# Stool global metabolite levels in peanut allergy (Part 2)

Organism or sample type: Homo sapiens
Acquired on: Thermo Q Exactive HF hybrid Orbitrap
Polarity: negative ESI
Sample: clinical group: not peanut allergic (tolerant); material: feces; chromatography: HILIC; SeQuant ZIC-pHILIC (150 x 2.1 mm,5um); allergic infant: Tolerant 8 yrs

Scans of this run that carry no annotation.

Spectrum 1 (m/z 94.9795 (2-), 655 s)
76.969 100
94.980 45

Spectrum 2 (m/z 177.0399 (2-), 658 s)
69.033 6
72.992 63
85.029 100
87.044 7
97.029 46
99.008 16
129.019 47
147.029 8
159.029 67
177.040 20

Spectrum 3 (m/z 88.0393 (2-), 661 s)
58.433 1
64.418 1
68.805 1
68.880 1
74.972 1
75.006 1
78.337 1
81.850 1
88.039 100
99.070 1

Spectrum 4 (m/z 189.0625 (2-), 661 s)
72.008 2
74.023 3
83.049 1
103.050 100
127.076 6
129.029 2
129.055 8
146.056 39
171.065 1

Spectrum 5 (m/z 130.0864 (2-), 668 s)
75.206 1
75.214 1
75.254 1
78.593 1
78.608 1
82.209 1
107.884 1
121.789 1
130.087 100
133.194 1

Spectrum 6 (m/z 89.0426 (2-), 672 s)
59.013 17
68.840 1
71.013 8
72.992 1
74.830 1
77.941 3
81.809 1
81.921 1
89.043 100
107.880 1

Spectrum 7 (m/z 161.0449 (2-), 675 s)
57.034 44
59.013 22
71.013 73
85.029 39
95.013 23
99.044 75
101.023 29
113.024 49
143.034 100
161.045 74

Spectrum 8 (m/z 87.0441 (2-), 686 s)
68.962 4
68.976 4
68.987 6
71.954 5
74.996 4
75.048 4
75.092 4
75.120 4
87.044 100
96.231 6

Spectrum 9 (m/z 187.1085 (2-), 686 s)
58.029 3
100.039 1
143.070 1
143.118 11
145.098 100
155.320 1
187.109 46

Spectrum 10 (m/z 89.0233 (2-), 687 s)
59.013 7
71.012 5
72.056 1
74.915 1
75.192 1
77.949 1
78.572 2
86.370 2
87.007 2
89.023 100

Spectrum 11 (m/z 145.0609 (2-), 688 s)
81.034 14
83.049 72
84.045 18
101.060 88
101.071 13
109.040 18
125.034 10
127.050 72
128.035 34
145.061 100

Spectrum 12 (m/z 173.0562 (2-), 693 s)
83.061 11
85.076 10
102.055 10
111.055 51
128.035 100
129.066 46
131.082 9
146.045 34
155.045 12
173.057 45

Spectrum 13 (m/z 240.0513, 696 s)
66.034 14
71.013 4
78.034 1
94.029 34
115.003 22
122.060 1
124.040 100
152.017 2
196.061 5
240.052 19

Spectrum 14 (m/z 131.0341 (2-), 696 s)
77.518 2
81.080 2
84.894 2
85.065 12
87.044 100
88.989 2
113.023 7
114.019 3
131.034 36
133.167 2

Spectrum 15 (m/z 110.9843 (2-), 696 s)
78.958 100
110.984 4

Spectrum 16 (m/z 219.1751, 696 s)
75.110 1
85.896 1
107.876 1
111.007 1
132.926 1
133.065 1
155.046 1
183.179 1
183.195 1
219.176 100

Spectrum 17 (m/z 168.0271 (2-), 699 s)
86.359 1
86.969 1
98.024 1
100.039 27
133.633 1
140.032 5
142.048 1
150.016 1
168.027 100
184.156 1

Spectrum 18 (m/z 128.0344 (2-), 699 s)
70.691 1
77.794 1
77.809 1
77.928 1
82.029 1
86.358 1
89.291 1
89.297 1
115.087 1
128.035 100

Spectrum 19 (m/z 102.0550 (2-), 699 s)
58.932 2
70.693 2
71.906 2
71.915 2
75.050 3
75.134 2
78.444 2
82.047 2
102.055 100
107.877 3

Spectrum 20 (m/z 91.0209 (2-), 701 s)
59.013 4
59.966 10
74.990 100
75.961 5
91.021 17
93.000 73

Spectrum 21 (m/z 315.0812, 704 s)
100.040 3
102.055 16
128.034 10
146.045 100
168.027 25
315.081 30

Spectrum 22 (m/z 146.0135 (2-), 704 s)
85.028 1
102.055 100
128.035 61

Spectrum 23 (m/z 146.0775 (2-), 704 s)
102.055 100
128.035 66
155.252 1

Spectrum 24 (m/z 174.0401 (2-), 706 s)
58.029 29
59.013 19
71.013 6
88.039 100
112.040 7
114.019 29
115.003 17
130.050 42
156.030 10
174.040 62

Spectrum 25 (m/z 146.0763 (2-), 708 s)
102.055 100
128.035 64

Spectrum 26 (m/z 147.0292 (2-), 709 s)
71.013 1
75.008 22
85.028 1
87.008 2
89.023 14
102.055 28
103.059 100
129.038 79
147.030 14

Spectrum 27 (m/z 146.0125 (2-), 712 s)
102.055 100
128.035 64

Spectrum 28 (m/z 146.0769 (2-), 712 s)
102.055 100
128.035 66

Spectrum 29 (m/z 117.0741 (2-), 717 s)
71.049 9
73.028 5
77.941 4
86.360 3
88.467 2
96.220 3
107.873 3
107.881 3
117.074 100
133.568 3

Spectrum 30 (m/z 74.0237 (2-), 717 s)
74.024 100

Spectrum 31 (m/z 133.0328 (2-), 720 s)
71.013 5
72.016 15
75.459 3
78.850 3
88.039 36
89.043 100
107.876 3
115.022 9
116.006 39
133.033 74

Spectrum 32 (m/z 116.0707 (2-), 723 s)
58.936 1
64.039 1
77.941 1
77.981 1
78.094 1
81.297 1
86.363 1
94.293 1
107.879 1
116.071 100

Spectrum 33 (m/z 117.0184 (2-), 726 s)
55.018 2
71.049 6
73.028 100
75.146 2
78.388 2
82.296 2
99.008 3
107.880 2
117.019 13
133.301 2

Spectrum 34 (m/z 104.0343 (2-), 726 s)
71.926 2
72.008 69
74.024 100
75.087 2
75.123 2
75.256 2
78.686 2
86.089 2
104.034 53
107.877 2

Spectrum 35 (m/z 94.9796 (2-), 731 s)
76.969 100
94.980 42

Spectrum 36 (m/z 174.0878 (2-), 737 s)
128.035 4
130.050 2
131.082 100
156.030 1
174.088 3

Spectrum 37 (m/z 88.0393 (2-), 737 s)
58.936 1
64.414 1
68.979 1
78.483 1
82.052 1
82.125 1
82.140 1
86.365 1
88.039 100
104.770 1

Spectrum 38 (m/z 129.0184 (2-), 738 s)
70.697 2
74.228 2
74.255 2
81.305 2
85.029 100
89.070 2
96.227 2
101.024 47
129.019 70
133.485 2

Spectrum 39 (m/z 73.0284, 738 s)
73.029 100

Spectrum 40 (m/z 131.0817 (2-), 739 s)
68.960 1
82.050 1
85.065 4
86.363 1
87.044 4
89.099 1
96.226 1
121.788 1
131.082 100
133.097 1

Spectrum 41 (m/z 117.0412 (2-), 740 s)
73.029 100
99.008 11

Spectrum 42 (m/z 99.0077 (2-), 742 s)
55.018 22
58.938 5
68.475 5
68.582 5
71.012 18
74.483 5
89.211 5
89.402 5
89.669 5
99.008 100

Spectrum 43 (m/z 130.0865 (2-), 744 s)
70.698 1
75.400 2
78.787 1
78.792 1
82.412 1
86.032 4
86.293 1
107.879 1
130.087 100
133.500 1

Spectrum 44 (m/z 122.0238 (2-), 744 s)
58.933 21
75.345 23
75.358 22
78.034 24
82.306 19
90.341 19
94.029 49
107.876 20
122.024 100
137.852 18

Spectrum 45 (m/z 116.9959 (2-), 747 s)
73.028 100
99.008 9

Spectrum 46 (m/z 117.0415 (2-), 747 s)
73.029 100
99.008 11

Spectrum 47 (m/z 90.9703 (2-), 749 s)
59.012 3
59.966 11
74.990 100
75.961 4
90.970 20
93.000 69

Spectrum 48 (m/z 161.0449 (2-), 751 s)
59.013 19
71.013 58
73.029 100
85.028 22
97.029 36
99.044 28
101.023 34
131.034 34
143.034 29
161.046 47

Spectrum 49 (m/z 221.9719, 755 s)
72.094 1
72.098 1
76.018 1
90.970 22
99.971 21
149.987 13
165.982 1
177.982 1
195.993 58
221.972 100

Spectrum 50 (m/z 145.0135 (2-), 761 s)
57.033 8
72.011 6
75.134 6
78.510 6
82.074 6
101.023 100
133.250 7
145.013 9
155.419 6
155.432 6

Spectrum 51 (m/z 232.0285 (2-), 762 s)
58.995 1
59.013 3
68.050 1
74.990 1
82.029 14
102.985 8
116.017 100
128.017 47
133.201 1
155.361 1

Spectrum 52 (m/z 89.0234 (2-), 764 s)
54.131 1
68.904 1
71.013 2
71.867 1
71.870 1
75.027 1
78.402 1
87.007 2
89.023 100
94.446 1

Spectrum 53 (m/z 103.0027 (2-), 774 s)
57.033 2
59.013 100
74.159 3
77.801 2
77.945 3
81.246 4
85.104 3
89.169 3
103.003 5
107.881 3

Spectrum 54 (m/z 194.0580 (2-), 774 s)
59.013 38
133.110 4
194.058 38
268.075 4
269.081 8
270.089 16
284.106 12
285.113 13
329.104 100
343.121 13

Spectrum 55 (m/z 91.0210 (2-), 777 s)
59.012 3
59.966 12
74.990 100
75.961 5
81.797 1
91.021 21
93.000 74

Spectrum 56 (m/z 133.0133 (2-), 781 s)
71.013 41
72.992 10
74.902 1
74.922 1
77.936 1
86.364 2
89.023 2
115.003 100
121.789 1
133.013 47

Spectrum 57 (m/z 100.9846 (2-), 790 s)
56.995 100
58.935 5
60.992 66
78.064 4
78.338 5
86.363 8
89.737 5
89.997 6
96.222 7
107.879 6

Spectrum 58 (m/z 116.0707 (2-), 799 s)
64.413 2
70.695 2
74.903 2
78.405 2
81.523 2
86.361 3
107.875 2
116.071 100
133.202 3
133.214 3

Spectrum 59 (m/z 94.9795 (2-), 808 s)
76.969 100
94.980 43

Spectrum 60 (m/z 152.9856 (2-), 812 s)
71.013 11
79.956 2
80.964 100
108.996 1
134.975 3
152.986 82
